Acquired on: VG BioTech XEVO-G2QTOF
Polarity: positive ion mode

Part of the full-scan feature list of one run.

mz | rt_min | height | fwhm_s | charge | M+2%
678.267 | 4.52 | 1.0e3 | 1 | - | -
1337.399 | 4.52 | 6.6e2 | 1 | - | -
1295.450 | 4.52 | 7.2e2 | 2 | - | -
578.280 | 4.52 | 6.3e2 | 3 | - | -
424.116 | 4.52 | 5.1e2 | 1 | - | -
626.162 | 4.52 | 5.0e2 | 4 | - | -
691.221 | 4.52 | 7.1e2 | 0 | - | -
679.240 | 4.52 | 6.0e2 | 1 | - | -
660.245 | 4.52 | 8.8e2 | 2 | 1 | -
393.185 | 4.52 | 6.1e2 | 1 | - | -
138.099 | 4.53 | 7.4e2 | 2 | - | -
510.183 | 4.53 | 6.6e2 | 1 | 1 | -
964.512 | 4.53 | 4.7e2 | 2 | - | -
135.080 | 4.53 | 8.6e2 | 3 | - | -
491.171 | 4.53 | 5.9e2 | 3 | - | -
1339.412 | 4.53 | 4.8e2 | 1 | - | -
149.132 | 4.53 | 1.3e3 | 3 | - | -
173.132 | 4.53 | 1.2e3 | 3 | 1 | -
411.164 | 4.53 | 9.6e2 | 4 | - | -
163.148 | 4.53 | 7.7e2 | 2 | - | -
834.298 | 4.53 | 7.6e2 | 1 | - | -
1048.431 | 4.53 | 4.2e2 | 1 | - | -
527.191 | 4.53 | 1.4e3 | 7 | - | -
193.157 | 4.53 | 6.2e2 | 1 | - | -
393.190 | 4.53 | 6.1e2 | 2 | 1 | -
741.405 | 4.53 | 5.4e2 | 2 | - | -
372.208 | 4.53 | 5.2e2 | 2 | - | -
1060.418 | 4.54 | 6.6e2 | 2 | - | -
1338.425 | 4.54 | 1.3e3 | 2 | - | -
595.313 | 4.54 | 1.0e3 | 2 | - | -
1290.384 | 4.54 | 6.4e2 | 1 | - | -
211.168 | 4.54 | 9.2e2 | 3 | - | -
417.267 | 4.54 | 6.9e2 | 3 | - | -
1034.412 | 4.54 | 6.7e2 | 3 | - | -
193.153 | 4.54 | 5.0e2 | 3 | - | -
1290.363 | 4.55 | 8.5e2 | 1 | 1 | -
618.237 | 4.55 | 6.0e2 | 2 | - | -
1022.424 | 4.55 | 5.5e2 | 1 | - | -
1339.427 | 4.55 | 5.7e2 | 1 | - | -
643.174 | 4.55 | 5.0e2 | 1 | 1 | -
625.171 | 4.55 | 6.2e2 | 1 | - | -
780.260 | 4.55 | 1.0e3 | 2 | - | -
793.244 | 4.55 | 8.3e2 | 2 | - | -
673.212 | 4.55 | 8.0e2 | 2 | - | -
1290.338 | 4.55 | 4.3e2 | 1 | - | -
691.228 | 4.55 | 1.2e3 | 2 | - | -
679.249 | 4.55 | 5.9e2 | 1 | - | -
1337.446 | 4.55 | 5.6e2 | 2 | - | -
595.306 | 4.55 | 5.5e2 | 2 | - | -
410.160 | 4.56 | 1.0e3 | 2 | - | -
207.140 | 4.56 | 4.3e2 | 1 | - | -
1337.408 | 4.56 | 9.2e2 | 1 | - | -
660.244 | 4.56 | 8.6e2 | 1 | 1 | -
677.238 | 4.56 | 4.6e2 | 1 | - | -
637.247 | 4.56 | 6.1e2 | 2 | - | -
393.193 | 4.56 | 4.8e2 | 1 | - | -
1296.400 | 4.57 | 5.5e2 | 1 | - | -
677.246 | 4.57 | 7.0e2 | 1 | - | -
546.205 | 4.57 | 6.1e2 | 2 | - | -
660.227 | 4.58 | 6.4e2 | 3 | - | -
465.138 | 4.58 | 4.8e2 | 2 | - | -
680.237 | 4.58 | 4.7e2 | 2 | - | -
509.181 | 4.58 | 7.9e2 | 3 | - | -
665.209 | 4.58 | 5.0e2 | 4 | - | -
433.117 | 4.58 | 5.8e2 | 1 | - | -
778.281 | 4.59 | 7.5e2 | 1 | - | -
606.269 | 4.59 | 5.6e2 | 1 | - | -
765.297 | 4.59 | 5.0e2 | 3 | - | -
207.066 | 4.59 | 4.8e2 | 0 | - | -
535.111 | 4.59 | 5.7e2 | 3 | - | -
660.242 | 4.59 | 7.8e2 | 2 | - | -
679.236 | 4.60 | 9.5e2 | 2 | - | -
465.128 | 4.60 | 8.0e2 | 3 | - | -
110.020 | 4.60 | 4.5e2 | 2 | - | -
651.242 | 4.60 | 1.2e3 | 1 | - | -
705.230 | 4.60 | 1.1e3 | 3 | 1 | -
527.199 | 4.60 | 7.6e2 | 1 | - | -
265.178 | 4.60 | 9.3e2 | 2 | - | -
836.280 | 4.60 | 8.2e2 | 2 | - | -
677.251 | 4.60 | 4.9e2 | 3 | - | -
664.208 | 4.60 | 1.2e3 | 3 | - | -
665.385 | 4.61 | 8.4e2 | 2 | - | -
207.063 | 4.61 | 4.9e2 | 2 | - | -
181.088 | 4.61 | 4.3e2 | 1 | - | -
111.020 | 4.61 | 7.5e2 | 1 | - | -
664.190 | 4.61 | 6.4e2 | 1 | - | -
602.242 | 4.61 | 5.9e2 | 1 | - | -
706.214 | 4.61 | 4.2e2 | 1 | - | -
158.961 | 4.61 | 1.1e3 | 8 | - | -
590.277 | 4.61 | 6.8e2 | 2 | - | -
620.250 | 4.61 | 5.6e2 | 3 | - | -
652.227 | 4.62 | 4.9e2 | 1 | - | -
608.289 | 4.62 | 1.1e3 | 3 | - | -
836.268 | 4.62 | 7.3e2 | 1 | - | -
631.196 | 4.62 | 6.1e2 | 0 | - | -
563.196 | 4.62 | 4.5e2 | 2 | - | -
249.149 | 4.62 | 4.5e2 | 1 | - | -
678.252 | 4.63 | 1.2e3 | 2 | - | -
647.282 | 4.63 | 4.5e2 | 1 | - | -
836.294 | 4.63 | 4.7e2 | 3 | - | -
423.105 | 4.63 | 1.4e3 | 2 | 1 | 12
130.966 | 4.63 | 4.8e2 | 4 | - | -
181.085 | 4.63 | 5.7e2 | 4 | - | -
119.086 | 4.63 | 1.3e3 | 3 | - | -
590.290 | 4.64 | 4.3e2 | 1 | - | -
604.265 | 4.64 | 1.4e3 | 1 | - | -
588.275 | 4.64 | 5.7e2 | 1 | - | -
463.136 | 4.65 | 5.6e2 | 1 | 1 | -
686.171 | 4.65 | 4.8e2 | 1 | - | -
1034.358 | 4.65 | 8.2e2 | 1 | 1 | -
1016.348 | 4.65 | 4.4e2 | 2 | - | -
834.291 | 4.65 | 4.3e2 | 1 | - | -
1034.370 | 4.65 | 9.2e2 | 1 | - | -
914.275 | 4.65 | 4.5e2 | 2 | 1 | -
605.263 | 4.65 | 1.2e3 | 1 | - | -
653.226 | 4.65 | 8.9e2 | 1 | - | -
588.256 | 4.65 | 7.8e2 | 2 | - | -
1279.428 | 4.65 | 6.6e2 | 1 | - | -
605.258 | 4.65 | 1.1e3 | 3 | - | -
588.265 | 4.65 | 6.4e2 | 1 | - | -
1298.422 | 4.66 | 1.2e3 | 1 | - | -
511.191 | 4.66 | 8.8e2 | 2 | - | -
492.170 | 4.66 | 7.4e2 | 2 | 1 | -
1296.438 | 4.66 | 7.3e2 | 1 | - | -
686.158 | 4.66 | 5.3e2 | 1 | - | -
1281.445 | 4.66 | 6.2e2 | 1 | - | -
1281.425 | 4.66 | 7.8e2 | 1 | - | -
1299.439 | 4.66 | 8.4e2 | 1 | 1 | -
1279.463 | 4.66 | 5.0e2 | 1 | 1 | -
606.268 | 4.67 | 7.3e2 | 2 | - | -
643.164 | 4.67 | 6.8e2 | 0 | - | -
631.277 | 4.67 | 4.5e2 | 1 | - | -
361.092 | 4.67 | 4.5e2 | 2 | - | -
780.263 | 4.67 | 9.9e2 | 5 | - | -
1032.366 | 4.67 | 7.3e2 | 1 | - | -
1298.467 | 4.67 | 6.0e2 | 1 | - | -
793.243 | 4.67 | 5.0e2 | 4 | 1 | -
678.254 | 4.67 | 5.2e2 | 3 | - | -
648.714 | 4.67 | 4.8e2 | 2 | - | -
590.279 | 4.67 | 9.8e2 | 1 | - | -
765.292 | 4.68 | 8.2e2 | 1 | - | -
535.216 | 4.68 | 6.5e2 | 1 | - | -
511.209 | 4.68 | 4.4e2 | 1 | - | -
606.265 | 4.68 | 6.8e2 | 4 | 1 | -
1144.463 | 4.68 | 9.2e2 | 2 | 1 | -
1290.383 | 4.68 | 6.9e2 | 3 | 1 | -
590.265 | 4.68 | 5.9e2 | 2 | 1 | -
546.213 | 4.71 | 7.4e2 | 2 | 1 | -
563.211 | 4.71 | 6.3e2 | 2 | - | -
692.242 | 4.71 | 5.6e2 | 0 | - | -
1205.377 | 4.71 | 1.2e3 | 3 | - | -
528.198 | 4.71 | 8.8e2 | 4 | - | -
99.080 | 4.71 | 5.6e2 | 3 | - | -
616.167 | 4.71 | 5.4e2 | 3 | - | -
606.274 | 4.71 | 1.1e3 | 3 | 1 | -
173.153 | 4.71 | 1.0e3 | 3 | - | -
542.313 | 4.71 | 5.5e2 | 2 | - | -
463.125 | 4.71 | 4.6e2 | 1 | - | -
835.280 | 4.71 | 1.1e3 | 2 | - | -
1206.373 | 4.71 | 6.3e2 | 1 | - | -
662.248 | 4.72 | 1.2e3 | 4 | 1 | -
778.277 | 4.72 | 4.3e2 | 1 | - | -
627.172 | 4.72 | 6.8e2 | 3 | - | -
688.207 | 4.72 | 1.1e3 | 2 | 1 | -
630.276 | 4.72 | 9.6e2 | 4 | - | -
449.111 | 4.72 | 7.5e2 | 1 | - | -
692.238 | 4.72 | 4.3e2 | 1 | 1 | -
565.218 | 4.72 | 8.5e2 | 1 | - | -
662.229 | 4.72 | 6.4e2 | 1 | - | -
634.219 | 4.72 | 5.8e2 | 0 | - | -
818.291 | 4.72 | 5.7e2 | 1 | - | -
606.288 | 4.72 | 4.8e2 | 1 | - | -
787.315 | 4.73 | 5.2e2 | 1 | - | -
535.217 | 4.73 | 5.1e2 | 1 | - | -
787.303 | 4.73 | 6.4e2 | 4 | - | -
563.215 | 4.73 | 5.7e2 | 2 | - | -
409.222 | 4.73 | 4.7e2 | 1 | - | -
652.232 | 4.73 | 5.4e2 | 1 | - | -
816.263 | 4.73 | 5.0e2 | 1 | - | -
836.299 | 4.73 | 9.4e2 | 2 | - | -
1290.352 | 4.73 | 5.6e2 | 1 | - | -
265.181 | 4.73 | 5.0e2 | 1 | - | -
690.220 | 4.74 | 8.1e2 | 3 | - | -
511.189 | 4.74 | 6.0e2 | 3 | - | -
835.293 | 4.74 | 9.8e2 | 0 | - | -
835.270 | 4.74 | 8.7e2 | 1 | - | -
181.086 | 4.74 | 5.3e2 | 4 | - | -
688.216 | 4.74 | 5.0e2 | 1 | - | -
210.154 | 4.74 | 4.2e2 | 2 | - | -
625.165 | 4.74 | 9.4e2 | 1 | - | -
621.258 | 4.74 | 9.0e2 | 3 | - | -
133.101 | 4.75 | 8.4e2 | 4 | 1 | -
836.271 | 4.75 | 6.2e2 | 2 | - | -
621.264 | 4.75 | 8.1e2 | 1 | - | -
315.604 | 4.75 | 6.7e2 | 3 | - | -
247.169 | 4.75 | 8.3e2 | 3 | - | -
421.185 | 4.75 | 7.0e2 | 1 | 1 | -
502.272 | 4.75 | 4.4e2 | 1 | - | -
409.222 | 4.75 | 8.4e2 | 1 | 1 | -
458.209 | 4.75 | 7.0e2 | 3 | - | -
